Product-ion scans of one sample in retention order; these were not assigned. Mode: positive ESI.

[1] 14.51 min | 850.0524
- [165.9619,60]
- [173.9935,51]
- [185.9507,55]
- [245.9327,62]
- [350.9862,68]
- [431.9430,53]
- [432.9483,64]
- [450.9653,55]
- [462.1871,62]
- [522.7628,51]
- [578.4501,62]
- [605.7547,57]
- [671.9147,53]
- [675.9774,79]
- [722.5449,60]
- [729.2285,53]
- [737.8618,53]
- [766.6562,70]
- [808.0015,999]
- [808.9490,55]
- [809.0128,134]
- [850.0525,563]

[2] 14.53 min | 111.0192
- [77.9993,894]
- [78.9977,345]
- [82.9958,228]
- [87.0021,999]
- [87.0225,185]
- [88.0029,191]
- [90.0069,99]
- [96.0071,296]
- [96.9990,197]
- [97.9983,185]
- [98.9383,92]
- [99.0121,876]
- [108.0143,197]

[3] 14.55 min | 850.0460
- [125.0350,61]
- [228.2150,110]
- [238.9538,40]
- [244.9399,48]
- [255.9757,44]
- [315.9377,54]
- [319.9276,54]
- [425.8853,61]
- [442.8220,50]
- [551.1336,48]
- [563.9764,85]
- [586.0627,52]
- [608.7292,44]
- [616.1731,48]
- [642.7115,60]
- [655.9849,65]
- [675.9842,207]
- [680.5993,46]
- [689.7901,54]
- [807.9988,999]
- [809.0027,227]
- [850.0423,386]

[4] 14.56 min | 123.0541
- [106.0251,83]
- [113.9648,63]
- [123.0531,999]

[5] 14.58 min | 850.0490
- [179.9606,72]
- [245.9330,63]
- [331.8746,56]
- [358.4342,54]
- [361.3975,68]
- [371.7378,61]
- [400.1362,63]
- [563.9801,56]
- [583.9810,98]
- [655.9756,115]
- [675.9838,133]
- [676.0316,68]
- [676.7017,54]
- [717.2895,54]
- [755.3831,63]
- [756.7144,89]
- [764.3781,80]
- [806.8313,54]
- [807.8908,56]
- [808.0029,999]
- [809.0031,220]
- [850.0466,618]

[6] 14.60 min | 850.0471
- [136.0627,57]
- [161.0335,50]
- [246.9143,46]
- [296.9612,61]
- [298.9213,46]
- [308.9587,57]
- [352.0343,46]
- [388.9894,50]
- [451.9620,57]
- [621.3225,66]
- [650.7110,41]
- [675.9708,154]
- [725.0972,55]
- [808.0034,999]
- [808.9976,96]
- [810.0164,77]
- [811.0001,41]
- [850.0556,153]

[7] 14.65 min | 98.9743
- [88.0019,52]
- [98.9744,999]

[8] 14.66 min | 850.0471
- [212.9182,78]
- [247.9309,78]
- [248.9663,78]
- [270.9225,57]
- [388.9912,57]
- [431.9489,49]
- [449.1221,65]
- [467.8116,78]
- [543.9772,72]
- [549.9453,67]
- [564.9710,60]
- [614.6708,49]
- [674.1142,60]
- [675.9760,163]
- [681.3420,52]
- [693.9795,52]
- [787.1994,62]
- [806.3997,65]
- [807.0442,129]
- [807.9983,999]
- [809.0002,254]
- [850.0569,422]

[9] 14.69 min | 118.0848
- [85.9454,97]
- [98.9765,68]
- [118.0850,999]

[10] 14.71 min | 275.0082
- [132.9573,927]
- [142.9531,400]
- [150.9676,180]
- [153.9761,117]
- [155.9720,166]
- [158.1044,158]
- [158.9318,216]
- [173.9612,590]
- [174.9734,198]
- [175.0245,171]
- [191.9694,999]
- [192.9786,180]
- [195.8727,166]
- [196.9933,135]
- [214.9851,554]
- [215.9964,306]
- [233.9757,297]
- [234.8990,130]
- [234.9430,166]
- [234.9767,135]
- [251.9877,419]
- [268.9292,144]

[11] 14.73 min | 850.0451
- [206.8761,42]
- [226.9181,44]
- [228.9024,46]
- [250.9058,58]
- [359.9595,68]
- [431.9555,95]
- [451.9527,58]
- [543.6626,72]
- [543.9627,52]
- [560.2852,54]
- [563.9242,64]
- [618.3654,52]
- [655.1959,64]
- [675.9858,161]
- [676.9860,99]
- [687.3181,60]
- [725.2740,77]
- [799.6295,64]
- [807.9993,999]
- [809.0114,211]
- [809.8715,50]
- [850.0376,330]

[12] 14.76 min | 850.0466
- [250.9102,47]
- [422.8338,47]
- [496.6786,50]
- [516.8550,47]
- [543.9507,56]
- [593.6803,54]
- [616.2214,47]
- [635.9013,52]
- [644.2223,67]
- [646.4376,56]
- [656.0150,47]
- [675.9879,61]
- [677.1424,43]
- [679.7358,47]
- [723.2219,43]
- [736.7024,52]
- [736.7436,49]
- [807.8635,45]
- [808.0032,999]
- [809.0038,175]
- [810.0107,43]
- [850.0440,406]

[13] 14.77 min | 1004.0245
- [175.1181,62]
- [329.3704,65]
- [338.9228,87]
- [507.7715,56]
- [623.4844,143]
- [733.9186,65]
- [743.2023,84]
- [836.8818,84]
- [843.1749,78]
- [851.8495,75]
- [868.3250,59]
- [891.3286,93]
- [901.9910,65]
- [921.9993,56]
- [922.0815,62]
- [922.9980,75]
- [926.3306,62]
- [943.9901,999]
- [944.6149,47]
- [945.0052,258]
- [951.6060,84]
- [969.7114,65]

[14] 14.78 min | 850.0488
- [161.0318,63]
- [175.9836,61]
- [210.9246,67]
- [229.9190,54]
- [248.9188,54]
- [320.9096,58]
- [436.9321,52]
- [488.7272,52]
- [563.9377,52]
- [580.2480,54]
- [581.8176,63]
- [588.2015,58]
- [612.1409,58]
- [675.9930,67]
- [685.8085,56]
- [719.7562,74]
- [735.7097,52]
- [807.9971,999]
- [808.9017,83]
- [809.0106,162]
- [809.9965,54]
- [850.0376,292]

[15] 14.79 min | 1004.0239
- [83.0232,115]
- [172.0269,70]
- [368.9620,100]
- [415.7578,96]
- [503.8644,74]
- [507.5006,104]
- [617.0288,67]
- [737.6567,78]
- [829.7214,92]
- [830.3597,81]
- [842.6686,81]
- [855.8915,92]
- [871.4431,67]
- [871.7397,78]
- [892.2253,70]
- [916.6527,89]
- [919.9654,67]
- [921.9505,67]
- [922.0045,78]
- [943.9822,999]
- [945.0091,300]
- [946.5486,126]

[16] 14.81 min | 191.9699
- [84.9590,91]
- [87.0389,87]
- [119.0482,111]
- [130.0906,178]
- [131.0023,256]
- [131.9728,107]
- [132.9566,747]
- [134.9545,182]
- [142.9403,83]
- [144.9999,116]
- [149.0008,74]
- [149.9606,169]
- [150.9361,83]
- [150.9696,149]
- [169.9840,165]
- [171.0300,111]
- [172.9674,78]
- [173.9591,657]
- [174.9859,161]
- [175.0758,103]
- [179.1181,120]
- [191.9725,999]

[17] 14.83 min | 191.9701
- [102.9605,123]
- [108.9195,136]
- [110.9700,148]
- [112.9559,107]
- [120.9777,103]
- [128.0193,111]
- [129.9952,99]
- [131.0006,214]
- [131.9305,103]
- [131.9541,152]
- [132.9568,999]
- [133.9696,111]
- [135.0403,115]
- [142.9529,382]
- [143.9488,107]
- [146.9690,160]
- [149.0104,197]
- [149.0791,127]
- [149.9590,169]
- [150.9710,173]
- [173.9617,629]
- [191.9705,501]

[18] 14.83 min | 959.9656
- [286.8532,64]
- [294.9016,52]
- [303.2340,54]
- [348.9904,57]
- [361.8344,59]
- [565.9646,48]
- [612.1856,48]
- [618.2678,68]
- [684.1891,54]
- [692.3730,50]
- [710.7549,59]
- [773.5746,50]
- [789.9798,50]
- [794.7359,50]
- [827.8976,84]
- [835.1885,59]
- [852.7543,54]
- [896.6017,64]
- [921.9410,54]
- [922.0043,104]
- [958.0046,57]
- [959.9619,999]

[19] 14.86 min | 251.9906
- [110.9761,107]
- [118.9981,134]
- [130.9637,148]
- [131.0014,143]
- [150.9395,237]
- [160.9088,134]
- [167.9244,202]
- [168.9204,148]
- [171.9669,134]
- [172.9778,112]
- [173.9603,197]
- [175.9805,125]
- [185.9258,327]
- [186.9282,134]
- [189.0037,107]
- [206.0290,121]
- [209.9250,300]
- [227.9384,999]
- [228.9330,143]
- [229.9346,143]
- [245.9391,125]
- [245.9598,116]

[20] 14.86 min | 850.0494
- [246.9141,43]
- [299.9255,78]
- [638.8618,52]
- [675.9689,69]
- [720.6572,45]
- [807.4943,49]
- [808.0008,999]
- [808.9847,134]
- [850.0428,228]

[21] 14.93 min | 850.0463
- [104.9895,52]
- [173.9806,52]
- [175.9856,67]
- [267.9945,57]
- [319.9289,57]
- [339.9254,59]
- [456.4465,72]
- [546.2922,62]
- [563.9674,101]
- [581.9571,74]
- [627.7029,72]
- [655.9653,79]
- [675.9860,69]
- [677.0049,64]
- [681.7701,79]
- [695.9923,76]
- [733.9244,54]
- [788.0222,62]
- [808.0029,999]
- [808.9960,247]
- [810.0103,96]
- [850.0565,503]

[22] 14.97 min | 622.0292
- [151.8670,109]
- [226.9693,97]
- [230.8975,87]
- [247.9185,94]
- [250.9061,94]
- [265.9464,97]
- [267.9387,91]
- [272.9157,78]
- [275.9532,75]
- [288.9272,106]
- [290.9136,78]
- [291.9404,112]
- [358.2025,85]
- [385.7682,78]
- [408.8644,78]
- [413.9686,91]
- [429.4311,94]
- [439.8228,94]
- [448.8112,87]
- [497.8949,118]
- [543.7865,81]
- [622.0266,999]

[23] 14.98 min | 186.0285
- [84.9581,173]
- [91.0533,76]
- [98.9751,999]
- [101.0151,69]
- [103.0204,69]
- [107.9371,101]
- [116.9863,173]
- [117.9772,104]
- [118.9650,186]
- [124.0345,66]
- [124.9720,158]
- [128.9358,72]
- [132.0013,85]
- [140.9941,66]
- [144.9795,170]
- [145.0065,82]
- [158.0098,148]
- [163.0137,337]
- [163.1147,79]
- [164.0167,76]
- [181.0272,117]
- [183.0249,69]

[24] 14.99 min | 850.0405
- [167.9348,221]
- [215.9600,108]
- [226.0270,108]
- [241.9490,113]
- [269.9341,108]
- [425.2626,127]
- [449.9459,131]
- [495.8077,108]
- [525.9717,113]
- [543.9645,335]
- [552.0162,136]
- [626.4766,140]
- [675.9765,230]
- [676.9744,190]
- [693.9836,140]
- [749.2571,113]
- [787.6065,118]
- [790.0014,149]
- [807.9924,999]
- [808.0638,176]
- [809.0125,298]
- [850.0488,656]

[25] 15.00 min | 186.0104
- [84.9579,440]
- [87.9350,116]
- [97.9671,158]
- [98.9730,999]
- [101.0071,216]
- [104.9302,108]
- [113.9662,216]
- [116.9817,251]
- [119.0189,193]
- [119.9734,96]
- [125.9865,108]
- [127.9738,116]
- [129.9729,139]
- [136.9555,100]
- [137.9530,104]
- [143.9542,170]
- [145.0077,467]
- [146.0158,166]
- [163.0194,413]
- [167.9796,158]
- [178.9639,166]
- [181.0288,278]

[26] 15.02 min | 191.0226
- [90.9465,81]
- [91.0528,81]
- [98.9742,462]
- [102.9689,118]
- [116.9888,141]
- [128.0193,189]
- [128.9877,192]
- [130.9603,270]
- [131.0467,85]
- [131.9568,126]
- [132.9579,999]
- [142.9522,174]
- [149.0128,81]
- [149.9615,118]
- [150.9383,152]
- [150.9662,107]
- [157.0966,70]
- [158.9883,111]
- [160.9721,81]
- [167.9730,185]
- [173.9680,137]
- [174.9523,107]

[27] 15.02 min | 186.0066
- [84.9602,208]
- [98.9744,999]
- [113.9635,42]
- [116.9676,46]
- [116.9849,105]
- [119.0163,76]
- [121.0117,42]
- [123.9351,63]
- [125.9873,99]
- [126.9682,44]
- [131.0013,48]
- [134.9860,61]
- [140.0020,44]
- [144.9780,124]
- [145.0036,258]
- [155.9792,55]
- [163.0177,235]
- [164.0277,71]
- [166.0573,55]
- [166.9646,48]
- [174.9818,46]
- [181.0270,115]

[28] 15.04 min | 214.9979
- [84.9607,54]
- [90.9464,153]
- [98.9752,70]
- [100.9412,113]
- [111.9838,49]
- [130.9627,52]
- [132.9559,999]
- [133.9574,62]
- [142.9515,474]
- [148.9709,46]
- [149.9590,140]
- [150.9655,517]
- [155.9713,360]
- [158.9334,103]
- [167.9689,52]
- [172.9765,52]
- [173.9585,678]
- [173.9807,243]
- [174.9643,96]
- [191.9674,681]
- [192.9695,157]
- [209.9806,245]

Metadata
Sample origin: Mus musculus
Instrument: maXis
Health: autism spectrum disorder model
Data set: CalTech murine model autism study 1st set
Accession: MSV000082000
